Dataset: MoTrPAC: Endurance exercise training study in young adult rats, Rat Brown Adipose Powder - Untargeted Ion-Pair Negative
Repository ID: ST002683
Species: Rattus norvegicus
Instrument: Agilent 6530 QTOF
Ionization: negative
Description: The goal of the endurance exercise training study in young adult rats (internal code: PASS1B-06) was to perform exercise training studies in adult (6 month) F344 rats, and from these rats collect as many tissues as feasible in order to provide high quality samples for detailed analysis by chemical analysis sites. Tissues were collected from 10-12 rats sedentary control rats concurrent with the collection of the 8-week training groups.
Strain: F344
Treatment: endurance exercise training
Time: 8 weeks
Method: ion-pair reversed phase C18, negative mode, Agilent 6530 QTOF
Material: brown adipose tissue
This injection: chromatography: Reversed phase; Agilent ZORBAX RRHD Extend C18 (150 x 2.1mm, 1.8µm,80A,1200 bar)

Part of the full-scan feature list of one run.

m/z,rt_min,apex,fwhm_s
143.991,8.26,5.1e3,25
219.978,8.31,7.2e3,25
225.927,8.31,7.0e3,23
383.983,8.31,3.3e3,25
356.103,8.35,2.5e3,5
134.047,8.36,3.5e3,5
301.980,8.36,3.2e3,28
358.198,8.36,3.1e3,14
434.071,8.36,2.8e3,7
381.009,8.38,4.2e3,26
658.261,8.38,2.4e3,9
354.133,8.40,3.3e3,6
420.042,8.45,3.5e3,5
321.050,8.48,3.1e3,6
680.111,8.50,5.4e3,4
513.036,8.51,7.5e3,13
709.120,8.51,7.1e3,12
682.127,8.51,6.9e3,5
509.995,8.51,5.8e3,14
1169.122,8.51,5.8e3,11
360.073,8.51,4.9e3,7
1027.175,8.51,3.8e3,5
1029.190,8.51,3.4e3,4
464.974,8.51,3.1e3,11
529.002,8.51,3.0e3,14
668.112,8.51,2.9e3,6
535.019,8.51,2.4e3,17
504.045,8.53,1.1e4,10
368.038,8.53,1.1e4,10
461.996,8.53,6.1e3,10
707.136,8.53,5.7e3,7
211.001,8.53,5.1e3,13
1081.139,8.53,3.7e3,7
670.093,8.53,3.2e3,10
78.960,8.55,9.0e3,8
1062.665,8.55,8.6e3,7
1096.103,8.55,6.1e3,7
1073.156,8.55,6.0e3,7
1056.190,8.55,5.1e3,7
888.634,8.55,4.5e3,8
1059.155,8.55,4.4e3,7
96.970,8.55,4.2e3,7
1100.116,8.55,4.0e3,9
896.617,8.55,3.9e3,6
899.624,8.55,3.9e3,7
59.959,8.55,3.8e3,5
885.625,8.55,3.7e3,7
59.881,8.55,3.0e3,4
463.994,8.55,2.7e3,11
60.116,8.55,2.6e3,4
1054.200,8.55,2.4e3,7
666.109,8.55,2.4e3,6
61.696,8.55,2.4e3,5
459.196,8.55,2.4e3,4
437.214,8.56,1.2e4,5
587.148,8.56,1.1e4,6
791.088,8.56,8.6e3,8
793.045,8.56,8.0e3,7
300.106,8.56,7.6e3,6
443.986,8.56,6.3e3,7
507.020,8.56,6.1e3,13
737.083,8.56,5.0e3,9
1070.152,8.56,4.4e3,8
1140.107,8.56,3.8e3,7
146.083,8.56,3.1e3,6
63.454,8.56,3.0e3,5
61.114,8.56,2.6e3,5
1077.182,8.56,2.5e3,8
316.073,8.56,2.4e3,7
1160.138,8.56,2.4e3,8
813.071,8.58,4.0e3,10
1162.090,8.58,3.1e3,8
325.107,8.58,2.9e3,6
1118.084,8.58,2.7e3,8
1081.639,8.58,2.5e3,8
466.010,8.58,2.4e3,7
499.989,8.58,2.3e3,10
794.060,8.60,1.1e4,11
510.061,8.60,8.4e3,12
1163.103,8.60,5.7e3,10
815.028,8.60,4.0e3,9
816.044,8.60,3.8e3,11
132.923,8.60,3.1e3,19
1170.125,8.60,2.7e3,12
1185.088,8.60,2.5e3,10
450.041,8.61,5.7e3,12
438.127,8.61,4.6e3,6
453.015,8.61,3.6e3,12
532.043,8.61,3.1e3,12
608.029,8.61,2.5e3,6
130.944,8.63,5.4e3,30
879.039,8.63,3.8e3,9
530.959,8.63,3.5e3,11
656.175,8.63,3.4e3,5
410.049,8.65,5.2e3,4
885.057,8.65,4.9e3,9
1011.311,8.65,3.7e3,10
600.989,8.66,5.3e3,16
115.921,8.66,3.0e3,23
970.033,8.66,2.6e3,9
394.090,8.68,3.1e3,7
685.966,8.70,3.9e3,17
116.929,8.70,3.2e3,16
161.914,8.73,5.6e3,24
594.972,8.73,2.9e3,24
679.949,8.73,2.4e3,18
222.952,8.75,3.8e3,24
141.017,8.76,5.6e3,25
383.984,8.78,2.8e3,22
219.978,8.80,6.5e3,25
299.006,8.80,4.6e3,27
231.944,8.81,2.6e3,23
254.982,8.83,2.5e3,6
280.159,8.85,4.0e3,29
381.009,8.86,3.9e3,24
983.994,8.93,6.9e3,11
225.926,8.93,6.4e3,19
87.046,8.95,2.4e3,15
243.899,8.95,2.4e3,18
486.876,8.95,2.4e3,17
59.014,8.96,4.7e3,33
401.899,8.96,2.5e3,17
143.991,8.98,5.4e3,25
124.984,8.98,4.3e3,26
328.045,9.00,1.1e4,5
245.034,9.00,3.3e3,10
413.022,9.00,2.8e3,5
582.190,9.01,3.4e3,6
980.189,9.05,6.1e3,12
940.201,9.05,4.9e3,6
677.090,9.05,2.9e3,12
1002.171,9.05,2.6e3,10
731.100,9.06,2.8e3,9
756.052,9.06,2.4e3,12
667.065,9.08,7.7e3,8
671.076,9.08,3.7e3,10
1090.758,9.08,2.4e3,5
305.070,9.10,5.2e3,6
740.085,9.10,4.6e3,12
844.360,9.10,3.1e3,8
652.171,9.10,2.4e3,8
773.198,9.11,3.2e3,6
661.128,9.13,9.6e3,6
1166.275,9.13,6.5e3,6
1188.258,9.13,5.0e3,5
762.068,9.13,2.9e3,12
395.088,9.13,2.6e3,6
1194.785,9.13,2.4e3,5
576.105,9.15,8.6e3,6
485.102,9.15,4.2e3,7
734.068,9.15,3.8e3,12
279.009,9.16,4.8e3,6
397.036,9.16,3.5e3,4
201.997,9.18,5.6e3,7
1051.948,9.18,5.1e3,3
342.006,9.18,4.1e3,6
272.994,9.18,3.9e3,7
391.020,9.18,3.4e3,4
214.987,9.20,5.4e3,7
223.979,9.20,4.8e3,8
338.066,9.20,4.6e3,7
221.004,9.20,3.4e3,8
217.962,9.20,2.9e3,7
844.162,9.23,5.5e3,6
341.084,9.23,3.4e3,4
304.062,9.23,2.4e3,5
536.069,9.25,1.1e4,6
210.028,9.25,9.6e3,6
822.180,9.25,8.8e3,7
96.970,9.25,4.1e3,7
295.006,9.25,3.8e3,5
1055.198,9.25,3.6e3,6
528.025,9.25,3.5e3,6
865.117,9.25,3.2e3,5
564.063,9.25,2.7e3,7
676.064,9.25,2.6e3,5
181.947,9.25,2.4e3,6
443.046,9.26,8.1e3,5
632.100,9.26,6.2e3,5
557.092,9.26,5.3e3,7
654.082,9.26,5.2e3,5
163.937,9.26,3.9e3,6
289.995,9.26,2.9e3,5
399.047,9.28,7.4e3,6
219.978,9.28,3.2e3,10
846.159,9.31,6.3e3,5
824.180,9.31,3.7e3,7
161.914,9.31,2.6e3,14
1057.192,9.31,2.4e3,5
635.123,9.33,6.8e3,5
783.095,9.33,4.5e3,6
720.099,9.33,3.5e3,5
225.926,9.33,3.2e3,8
805.077,9.33,2.9e3,4
143.991,9.33,2.8e3,10
322.044,9.33,2.5e3,6
689.047,9.35,7.4e3,5
798.062,9.35,4.3e3,6
222.953,9.35,2.5e3,8
1170.124,9.36,9.7e3,5
